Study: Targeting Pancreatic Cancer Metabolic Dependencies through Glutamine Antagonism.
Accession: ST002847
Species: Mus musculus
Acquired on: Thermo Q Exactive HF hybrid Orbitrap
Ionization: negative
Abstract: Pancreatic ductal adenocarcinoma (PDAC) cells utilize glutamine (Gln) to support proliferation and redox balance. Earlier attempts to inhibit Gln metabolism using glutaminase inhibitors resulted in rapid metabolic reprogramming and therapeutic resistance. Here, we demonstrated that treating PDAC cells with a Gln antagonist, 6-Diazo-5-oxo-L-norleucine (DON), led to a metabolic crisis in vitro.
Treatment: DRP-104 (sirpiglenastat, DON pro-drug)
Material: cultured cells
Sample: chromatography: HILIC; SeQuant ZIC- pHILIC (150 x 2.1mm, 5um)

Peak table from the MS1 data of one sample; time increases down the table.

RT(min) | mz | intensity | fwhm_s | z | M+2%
6.67 | 266.047 | 2.9e4 | 14 | - | -
6.67 | 194.024 | 2.9e4 | 18 | - | -
6.69 | 242.994 | 1.5e5 | 13 | 1 | -
6.69 | 200.056 | 1.5e5 | 19 | - | -
6.69 | 181.050 | 9.7e4 | 19 | 1 | -
6.69 | 121.882 | 6.4e4 | 16 | - | -
6.69 | 121.859 | 6.2e4 | 23 | - | -
6.69 | 130.050 | 5.7e4 | 25 | - | -
6.69 | 78.016 | 5.2e4 | 8 | - | -
6.69 | 121.903 | 4.8e4 | 6 | - | -
6.69 | 425.119 | 4.2e4 | 14 | 1 | -
6.69 | 157.050 | 3.3e4 | 21 | - | -
6.69 | 509.216 | 3.1e4 | 13 | - | -
6.69 | 401.076 | 2.8e4 | 30 | - | -
6.71 | 110.024 | 1.6e5 | 16 | - | -
6.71 | 494.120 | 8.5e4 | 13 | - | -
6.71 | 78.004 | 4.1e4 | 20 | - | -
6.71 | 244.059 | 3.4e4 | 18 | - | -
6.74 | 454.149 | 1.9e5 | 18 | 1 | -
6.74 | 121.883 | 7.3e4 | 6 | - | -
6.74 | 509.112 | 6.8e4 | 16 | 1 | -
6.74 | 203.834 | 6.7e4 | 36 | - | -
6.74 | 121.905 | 6.0e4 | 7 | - | -
6.74 | 77.993 | 5.3e4 | 10 | - | -
6.74 | 78.017 | 5.1e4 | 6 | - | -
6.74 | 413.167 | 5.0e4 | 31 | 1 | -
6.74 | 121.861 | 4.9e4 | 17 | - | -
6.74 | 91.037 | 4.1e4 | 24 | - | -
6.74 | 432.104 | 3.5e4 | 26 | - | -
6.74 | 140.034 | 2.9e4 | 22 | - | -
6.74 | 225.795 | 2.7e4 | 12 | - | -
6.76 | 128.035 | 9.3e4 | 18 | - | -
6.76 | 164.109 | 8.6e4 | 9 | - | -
6.76 | 166.092 | 8.2e4 | 13 | - | -
6.76 | 174.139 | 6.3e4 | 17 | - | -
6.76 | 82.967 | 5.9e4 | 10 | - | -
6.76 | 134.864 | 5.6e4 | 19 | - | -
6.76 | 82.029 | 3.1e4 | 18 | - | -
6.76 | 78.026 | 2.7e4 | 18 | - | -
6.76 | 481.193 | 2.7e4 | 27 | - | -
6.78 | 417.163 | 6.5e4 | 16 | - | -
6.78 | 121.903 | 5.9e4 | 11 | - | -
6.78 | 152.034 | 4.3e4 | 19 | - | -
6.78 | 414.089 | 4.0e4 | 35 | - | -
6.81 | 164.032 | 8.9e4 | 13 | - | -
6.81 | 178.017 | 8.4e4 | 17 | - | -
6.81 | 78.015 | 5.7e4 | 7 | - | -
6.81 | 77.992 | 5.5e4 | 10 | - | -
6.81 | 487.525 | 3.5e4 | 16 | - | -
6.81 | 310.129 | 3.1e4 | 73 | - | -
6.81 | 223.797 | 2.9e4 | 73 | - | -
6.83 | 156.074 | 4.2e4 | 18 | - | -
6.86 | 121.879 | 6.5e4 | 10 | - | -
6.86 | 121.858 | 5.6e4 | 22 | - | -
6.86 | 78.014 | 5.2e4 | 10 | - | -
6.86 | 173.044 | 2.8e4 | 67 | - | -
6.86 | 175.061 | 2.7e4 | 12 | - | -
6.88 | 173.095 | 1.6e5 | 13 | - | -
6.88 | 147.044 | 9.7e4 | 17 | - | -
6.88 | 419.171 | 3.9e4 | 17 | - | -
6.88 | 157.050 | 3.2e4 | 16 | - | -
6.88 | 401.082 | 3.0e4 | 10 | - | -
6.91 | 157.012 | 1.2e5 | 5 | - | -
6.91 | 116.927 | 1.1e5 | 9 | - | -
6.91 | 128.036 | 9.1e4 | 8 | - | -
6.91 | 164.034 | 8.3e4 | 15 | - | -
6.91 | 174.057 | 6.3e4 | 18 | - | -
6.91 | 199.071 | 3.1e4 | 21 | - | -
6.91 | 164.035 | 2.7e4 | 19 | - | -
6.93 | 379.100 | 1.6e5 | 12 | 1 | -
6.93 | 135.059 | 1.1e5 | 11 | - | -
6.93 | 164.109 | 8.0e4 | 11 | - | -
6.93 | 174.140 | 5.3e4 | 11 | - | -
6.93 | 121.904 | 3.7e4 | 12 | - | -
6.93 | 78.004 | 3.0e4 | 19 | - | -
6.95 | 116.927 | 6.1e4 | 9 | - | -
6.95 | 346.118 | 6.0e4 | 18 | - | -
6.95 | 487.523 | 3.0e4 | 5 | - | -
6.97 | 77.993 | 3.7e4 | 8 | - | -
6.97 | 443.106 | 3.5e4 | 13 | - | -
6.99 | 166.015 | 8.9e4 | 21 | - | -
6.99 | 121.858 | 3.6e4 | 9 | - | -
7.01 | 199.037 | 9.6e4 | 19 | - | -
7.01 | 110.998 | 7.2e4 | 7 | - | -
7.03 | 92.024 | 1.4e5 | 20 | - | -
7.03 | 127.983 | 9.8e4 | 23 | - | -
7.03 | 140.070 | 9.0e4 | 92 | - | -
7.03 | 293.051 | 4.5e4 | 14 | - | -
7.03 | 91.005 | 4.1e4 | 33 | - | -
7.05 | 134.864 | 4.7e4 | 10 | - | -
7.05 | 324.074 | 3.8e4 | 18 | - | -
7.05 | 286.030 | 2.8e4 | 16 | - | -
7.07 | 203.103 | 3.5e4 | 25 | - | -
7.07 | 78.014 | 3.3e4 | 6 | - | -
7.09 | 89.038 | 1.3e5 | 9 | - | -
7.11 | 189.057 | 4.7e4 | 13 | - | -
7.11 | 121.900 | 2.8e4 | 5 | - | -
7.14 | 89.039 | 2.0e5 | 8 | - | -
7.16 | 77.992 | 3.0e4 | 9 | - | -
7.16 | 75.008 | 2.8e4 | 23 | - | -
7.18 | 134.864 | 1.1e5 | 6 | - | -
7.18 | 166.091 | 8.7e4 | 8 | - | -
7.18 | 94.996 | 7.9e4 | 8 | - | -
7.18 | 121.882 | 3.5e4 | 6 | - | -
7.22 | 121.878 | 4.7e4 | 5 | - | -
7.22 | 78.002 | 2.9e4 | 10 | - | -
7.24 | 78.014 | 3.7e4 | 14 | - | -
7.27 | 96.976 | 7.1e4 | 54 | - | -
7.27 | 121.857 | 4.1e4 | 8 | - | -
7.27 | 121.902 | 4.1e4 | 25 | - | -
7.27 | 77.991 | 3.7e4 | 9 | - | -
7.27 | 146.044 | 3.7e4 | 14 | - | -
7.29 | 130.060 | 1.3e5 | 16 | - | -
7.29 | 206.046 | 6.4e4 | 32 | - | -
7.29 | 270.975 | 4.0e4 | 18 | - | -
7.29 | 377.141 | 3.3e4 | 32 | - | -
7.29 | 173.956 | 2.8e4 | 32 | - | -
7.29 | 187.041 | 2.8e4 | 9 | - | -
7.31 | 185.081 | 4.6e4 | 46 | - | -
7.31 | 78.003 | 3.1e4 | 16 | - | -
7.33 | 130.113 | 1.6e5 | 8 | 1 | -
7.33 | 111.008 | 5.1e4 | 19 | - | -
7.33 | 121.880 | 5.1e4 | 13 | - | -
7.33 | 136.861 | 3.3e4 | 18 | - | -
7.33 | 195.999 | 2.8e4 | 34 | - | -
7.35 | 169.097 | 1.9e5 | 32 | 1 | 6
7.35 | 94.962 | 8.7e4 | 19 | - | -
7.35 | 137.074 | 8.6e4 | 13 | - | -
7.35 | 172.061 | 7.2e4 | 18 | - | -
7.35 | 129.012 | 6.3e4 | 65 | - | -
7.35 | 78.015 | 4.1e4 | 8 | - | -
7.35 | 146.045 | 2.9e4 | 6 | - | -
7.35 | 173.957 | 2.7e4 | 16 | - | -
7.37 | 166.015 | 9.8e4 | 18 | - | -
7.37 | 127.983 | 9.7e4 | 24 | - | -
7.37 | 203.833 | 7.2e4 | 31 | - | -
7.37 | 89.038 | 6.7e4 | 15 | - | -
7.37 | 121.858 | 4.3e4 | 13 | - | -
7.37 | 78.014 | 4.0e4 | 9 | - | -
7.37 | 339.097 | 3.0e4 | 29 | - | -
7.39 | 132.867 | 1.7e5 | 33 | - | -
7.39 | 128.036 | 7.4e4 | 5 | - | -
7.39 | 205.832 | 7.1e4 | 28 | 1 | -
7.39 | 241.107 | 6.2e4 | 19 | 1 | -
7.39 | 190.050 | 3.3e4 | 14 | - | -
7.39 | 77.992 | 3.1e4 | 8 | - | -
7.42 | 154.946 | 2.0e5 | 21 | - | -
7.42 | 136.100 | 6.5e4 | 14 | - | -
7.42 | 111.019 | 6.3e4 | 9 | - | -
7.42 | 106.040 | 5.7e4 | 8 | - | -
7.42 | 185.081 | 4.8e4 | 16 | - | -
7.42 | 111.007 | 4.5e4 | 14 | - | -
7.42 | 225.908 | 3.3e4 | 26 | - | -
7.42 | 232.924 | 3.1e4 | 21 | - | -
7.42 | 78.014 | 3.0e4 | 19 | - | -
7.44 | 77.992 | 3.9e4 | 13 | - | -
7.44 | 121.903 | 3.6e4 | 14 | - | -
7.44 | 235.039 | 3.3e4 | 16 | - | -
7.44 | 78.003 | 2.9e4 | 4 | - | -
7.48 | 130.113 | 1.3e5 | 10 | - | -
7.48 | 193.071 | 8.5e4 | 15 | - | -
7.48 | 121.860 | 3.7e4 | 10 | - | -
7.48 | 121.883 | 3.5e4 | 6 | - | -
7.50 | 94.996 | 8.3e4 | 8 | - | -
7.50 | 137.132 | 7.1e4 | 19 | - | -
7.52 | 166.092 | 8.5e4 | 21 | - | -
7.52 | 217.083 | 6.4e4 | 18 | - | -
7.52 | 208.072 | 3.7e4 | 13 | - | -
7.52 | 78.015 | 3.0e4 | 14 | - | -
7.54 | 77.992 | 3.4e4 | 9 | - | -
7.54 | 329.047 | 2.7e4 | 12 | - | -
7.56 | 94.996 | 7.6e4 | 8 | - | -
7.56 | 302.000 | 6.7e4 | 8 | - | -
7.56 | 71.013 | 2.8e4 | 12 | - | -
7.59 | 121.903 | 4.3e4 | 9 | - | -
7.59 | 91.036 | 4.1e4 | 28 | - | -
7.59 | 78.015 | 4.0e4 | 13 | - | -
7.61 | 289.055 | 1.5e5 | 15 | 1 | -
7.61 | 478.160 | 7.4e4 | 16 | - | -
7.61 | 121.859 | 4.6e4 | 13 | - | -
7.61 | 279.059 | 3.5e4 | 17 | - | -
7.63 | 213.012 | 1.6e5 | 25 | - | -
7.63 | 396.115 | 6.3e4 | 13 | - | -
7.63 | 89.041 | 5.6e4 | 30 | - | -
7.63 | 339.122 | 5.1e4 | 22 | - | -
7.63 | 535.152 | 5.0e4 | 16 | 1 | -
7.63 | 77.992 | 4.2e4 | 11 | - | -
7.63 | 557.135 | 3.6e4 | 12 | - | -
7.63 | 306.057 | 2.7e4 | 25 | - | -
7.65 | 418.097 | 5.1e4 | 12 | - | -
7.67 | 266.992 | 1.6e5 | 11 | - | -
7.67 | 268.070 | 8.0e4 | 18 | - | -
7.67 | 121.881 | 6.6e4 | 10 | - | -
7.67 | 77.993 | 5.0e4 | 5 | - | -
7.67 | 78.016 | 4.7e4 | 7 | - | -
7.67 | 135.001 | 4.6e4 | 21 | - | -
7.67 | 157.122 | 3.9e4 | 65 | - | -
7.70 | 352.050 | 1.2e5 | 17 | 1 | -
7.70 | 121.903 | 5.5e4 | 14 | - | -
7.70 | 150.016 | 5.4e4 | 16 | - | -
7.70 | 78.015 | 4.9e4 | 13 | - | -
7.70 | 487.525 | 3.5e4 | 35 | - | -
7.72 | 121.880 | 6.8e4 | 16 | - | -
7.72 | 77.992 | 4.6e4 | 7 | - | -
7.72 | 78.003 | 4.3e4 | 7 | - | -
7.72 | 146.997 | 4.1e4 | 12 | - | -
7.74 | 92.024 | 6.9e4 | 20 | - | -
7.74 | 77.992 | 3.2e4 | 7 | - | -
7.74 | 487.517 | 3.2e4 | 14 | - | -
7.76 | 266.995 | 1.8e5 | 10 | 1 | -
7.76 | 130.059 | 1.5e5 | 6 | - | -
7.76 | 165.978 | 7.1e4 | 44 | - | -
7.76 | 77.992 | 4.8e4 | 9 | - | -
7.76 | 135.002 | 4.6e4 | 12 | - | -
7.78 | 137.074 | 7.6e4 | 10 | - | -
7.78 | 94.963 | 7.2e4 | 6 | - | -
7.78 | 152.918 | 6.4e4 | 16 | - | -
7.78 | 121.859 | 5.2e4 | 5 | - | -
7.78 | 146.932 | 4.8e4 | 8 | - | -
7.78 | 91.005 | 4.2e4 | 10 | - | -
7.80 | 130.060 | 1.5e5 | 17 | 1 | -
7.80 | 106.040 | 5.4e4 | 5 | - | -
7.80 | 121.881 | 5.4e4 | 9 | - | -
7.80 | 78.015 | 4.8e4 | 6 | - | -
7.80 | 164.071 | 4.1e4 | 41 | - | -
7.80 | 91.039 | 3.9e4 | 21 | - | -
7.80 | 78.004 | 3.3e4 | 6 | - | -
7.83 | 267.154 | 1.0e5 | 11 | - | -
7.83 | 137.075 | 7.0e4 | 17 | - | -
7.83 | 121.859 | 4.7e4 | 10 | - | -
7.83 | 121.903 | 4.2e4 | 13 | - | -
7.83 | 339.926 | 3.4e4 | 14 | - | -
7.83 | 135.059 | 2.7e4 | 10 | - | -
7.85 | 130.113 | 1.4e5 | 14 | - | -
7.85 | 128.007 | 8.1e4 | 5 | - | -
7.85 | 137.133 | 7.5e4 | 12 | - | -
7.85 | 150.016 | 5.6e4 | 28 | - | -
7.85 | 136.100 | 4.2e4 | 22 | - | -
7.85 | 78.015 | 4.0e4 | 11 | - | -
7.85 | 444.197 | 2.7e4 | 32 | - | -
7.87 | 146.998 | 4.5e4 | 14 | - | -
7.87 | 121.904 | 3.5e4 | 21 | - | -
7.89 | 165.978 | 6.6e4 | 9 | - | -
7.89 | 146.933 | 4.6e4 | 9 | - | -
7.89 | 313.930 | 2.8e4 | 25 | - | -
7.91 | 78.004 | 2.9e4 | 13 | - | -
7.93 | 148.043 | 4.5e4 | 4 | - | -
7.93 | 121.882 | 4.1e4 | 12 | - | -
7.93 | 77.993 | 3.8e4 | 9 | - | -
7.93 | 251.031 | 3.4e4 | 15 | - | -
7.93 | 187.071 | 3.1e4 | 18 | - | -
7.93 | 159.885 | 2.8e4 | 14 | - | -
7.93 | 143.045 | 2.8e4 | 22 | - | -
7.96 | 235.953 | 4.7e4 | 32 | - | -
7.96 | 78.016 | 3.7e4 | 11 | - | -
7.96 | 159.886 | 3.5e4 | 11 | - | -
7.98 | 127.896 | 4.5e4 | 38 | - | -
7.98 | 121.861 | 3.0e4 | 15 | - | -
8.00 | 212.987 | 3.7e4 | 12 | - | -
8.05 | 166.092 | 8.8e4 | 20 | - | -
8.05 | 94.996 | 8.4e4 | 20 | - | -
8.05 | 229.007 | 4.4e4 | 12 | - | -
8.05 | 121.880 | 3.6e4 | 8 | - | -
8.07 | 134.864 | 1.2e5 | 20 | - | -
8.07 | 149.046 | 3.1e4 | 17 | - | -
8.09 | 165.978 | 5.2e4 | 29 | - | -
8.09 | 153.053 | 2.8e4 | 14 | - | -
8.12 | 154.091 | 4.5e4 | 16 | - | -
8.12 | 154.022 | 4.5e4 | 14 | - | -
8.14 | 159.040 | 5.7e4 | 17 | - | -
8.14 | 322.008 | 5.0e4 | 16 | - | -
8.14 | 225.064 | 4.8e4 | 17 | - | -
8.14 | 121.881 | 3.6e4 | 9 | - | -
8.14 | 121.858 | 3.0e4 | 11 | - | -
8.14 | 156.053 | 2.9e4 | 10 | - | -
8.14 | 164.071 | 2.9e4 | 53 | - | -
8.16 | 82.029 | 1.7e5 | 16 | - | -
8.16 | 328.022 | 8.8e4 | 16 | 1 | -
8.16 | 153.054 | 3.3e4 | 7 | - | -
8.16 | 156.052 | 3.2e4 | 18 | - | -
8.16 | 146.078 | 3.1e4 | 17 | - | -
8.18 | 111.007 | 3.8e4 | 16 | - | -
8.18 | 148.075 | 2.7e4 | 15 | - | -
8.20 | 116.034 | 9.1e4 | 14 | - | -
8.20 | 185.081 | 3.6e4 | 57 | - | -
8.20 | 259.129 | 3.0e4 | 27 | - | -
8.23 | 127.983 | 8.0e4 | 17 | - | -
8.23 | 98.023 | 6.2e4 | 18 | - | -
8.23 | 89.041 | 4.8e4 | 10 | - | -
8.23 | 78.016 | 3.0e4 | 10 | - | -
8.25 | 209.023 | 7.2e4 | 14 | - | -
8.25 | 256.093 | 3.5e4 | 17 | - | -
8.25 | 165.019 | 2.7e4 | 16 | - | -
8.27 | 74.024 | 1.0e5 | 16 | - | -
8.27 | 146.013 | 4.4e4 | 17 | - | -
8.29 | 121.905 | 3.0e4 | 18 | - | -
8.29 | 78.017 | 2.8e4 | 10 | - | -
8.31 | 111.007 | 5.0e4 | 63 | - | -
8.31 | 241.107 | 4.9e4 | 20 | 1 | -
8.33 | 167.057 | 1.5e5 | 167 | - | -
8.33 | 169.097 | 1.2e5 | 36 | - | -
8.33 | 215.837 | 1.2e5 | 18 | - | -
8.33 | 168.049 | 1.1e5 | 120 | - | -
8.33 | 166.014 | 8.2e4 | 19 | - | -
8.33 | 238.108 | 4.2e4 | 153 | 1 | -
8.33 | 195.999 | 3.7e4 | 31 | - | -
8.33 | 91.005 | 3.5e4 | 20 | - | -
8.35 | 127.982 | 1.1e5 | 17 | - | -
8.35 | 232.924 | 8.2e4 | 39 | - | -
8.35 | 173.957 | 6.0e4 | 31 | - | -
8.35 | 217.835 | 3.9e4 | 25 | - | -
8.35 | 377.141 | 3.4e4 | 54 | - | -
8.35 | 355.097 | 2.7e4 | 43 | - | -
8.38 | 185.021 | 8.2e4 | 16 | - | -
8.38 | 224.802 | 3.5e4 | 22 | - | -
8.40 | 140.070 | 1.1e5 | 30 | - | -
8.40 | 206.046 | 7.2e4 | 75 | - | -
8.40 | 77.994 | 2.8e4 | 18 | - | -
8.42 | 77.968 | 3.7e4 | 45 | - | -
8.44 | 121.884 | 3.0e4 | 9 | - | -
8.46 | 242.077 | 1.7e5 | 16 | 1 | -
8.46 | 94.996 | 9.9e4 | 18 | - | -
8.46 | 166.092 | 8.7e4 | 26 | - | -
8.46 | 170.096 | 3.1e4 | 6 | - | -
8.46 | 76.981 | 2.8e4 | 25 | - | -
8.48 | 155.045 | 1.2e5 | 13 | - | -
8.48 | 134.864 | 8.5e4 | 18 | - | -
8.48 | 116.933 | 8.3e4 | 125 | - | -
8.48 | 164.032 | 6.0e4 | 16 | - | -
8.48 | 89.042 | 5.1e4 | 16 | - | -
8.48 | 391.146 | 4.6e4 | 12 | 1 | -
8.48 | 124.990 | 4.5e4 | 14 | - | -
8.50 | 199.037 | 6.5e4 | 16 | - | -
8.50 | 77.994 | 2.8e4 | 19 | - | -
8.50 | 359.100 | 2.8e4 | 16 | - | -
8.52 | 94.963 | 9.9e4 | 9 | - | -
8.52 | 127.983 | 9.4e4 | 9 | - | -
8.52 | 165.978 | 3.7e4 | 16 | - | -
8.55 | 363.102 | 8.0e4 | 12 | 1 | -
8.55 | 381.144 | 4.4e4 | 16 | - | -
8.55 | 321.056 | 4.3e4 | 16 | - | -
8.55 | 345.021 | 3.1e4 | 8 | - | -
8.55 | 121.860 | 3.0e4 | 13 | - | -
8.55 | 78.016 | 2.9e4 | 7 | - | -
8.55 | 77.994 | 2.8e4 | 13 | - | -
8.57 | 97.028 | 5.7e4 | 13 | - | -
8.57 | 142.050 | 5.2e4 | 17 | - | -
8.62 | 94.962 | 1.1e5 | 20 | - | -
8.62 | 121.905 | 3.0e4 | 28 | - | -
8.64 | 75.008 | 5.7e4 | 21 | - | -
8.64 | 121.882 | 3.9e4 | 17 | - | -
8.64 | 171.025 | 3.2e4 | 16 | - | -
8.66 | 94.996 | 1.1e5 | 14 | - | -
8.66 | 151.058 | 4.5e4 | 10 | - | -
8.66 | 91.036 | 4.2e4 | 20 | - | -
8.66 | 121.859 | 3.5e4 | 9 | - | -
8.66 | 157.122 | 3.5e4 | 74 | - | -
8.66 | 155.045 | 3.4e4 | 6 | - | -
8.68 | 121.881 | 3.8e4 | 19 | - | -
8.68 | 121.902 | 3.4e4 | 8 | - | -
8.68 | 166.094 | 3.0e4 | 10 | - | -
8.70 | 166.015 | 8.9e4 | 16 | - | -
8.70 | 91.005 | 3.9e4 | 19 | - | -
8.72 | 78.016 | 4.2e4 | 12 | - | -
8.72 | 121.861 | 4.1e4 | 6 | - | -
8.72 | 157.049 | 3.2e4 | 31 | - | -
8.72 | 78.005 | 3.1e4 | 6 | - | -
8.74 | 127.983 | 1.5e5 | 19 | - | -
8.74 | 166.091 | 7.9e4 | 17 | - | -
8.74 | 165.978 | 3.8e4 | 30 | - | -
8.79 | 233.012 | 1.2e5 | 16 | - | -
8.79 | 94.996 | 1.0e5 | 18 | - | -
8.81 | 310.035 | 5.0e4 | 24 | - | -
8.81 | 78.017 | 4.9e4 | 9 | - | -
8.81 | 77.994 | 4.9e4 | 12 | - | -
8.81 | 362.218 | 3.7e4 | 11 | - | -
8.81 | 125.059 | 3.6e4 | 10 | - | -
8.81 | 361.969 | 3.6e4 | 14 | - | -
8.81 | 136.990 | 3.3e4 | 40 | - | -
8.81 | 144.042 | 3.3e4 | 21 | - | -
8.84 | 127.983 | 1.3e5 | 15 | - | -
8.84 | 121.883 | 5.1e4 | 9 | - | -
8.84 | 364.099 | 3.1e4 | 25 | - | -
8.86 | 233.141 | 1.1e5 | 12 | 1 | -
8.86 | 121.860 | 5.1e4 | 8 | - | -
8.86 | 78.005 | 4.3e4 | 11 | - | -
8.86 | 98.023 | 4.3e4 | 19 | - | -
8.86 | 293.044 | 3.9e4 | 22 | - | -
8.86 | 121.904 | 3.6e4 | 11 | - | -
8.86 | 125.009 | 3.5e4 | 11 | - | -
8.86 | 487.525 | 3.4e4 | 11 | - | -
8.86 | 315.001 | 3.2e4 | 22 | - | -
8.86 | 115.027 | 2.9e4 | 11 | - | -
8.86 | 296.163 | 2.7e4 | 11 | - | -
8.88 | 404.104 | 1.3e5 | 23 | 1 | -
8.88 | 101.034 | 9.6e4 | 13 | - | -
8.88 | 121.861 | 6.1e4 | 16 | - | -
8.88 | 78.005 | 4.0e4 | 11 | - | -
8.88 | 471.208 | 3.4e4 | 19 | - | -
8.88 | 475.147 | 3.2e4 | 11 | - | -
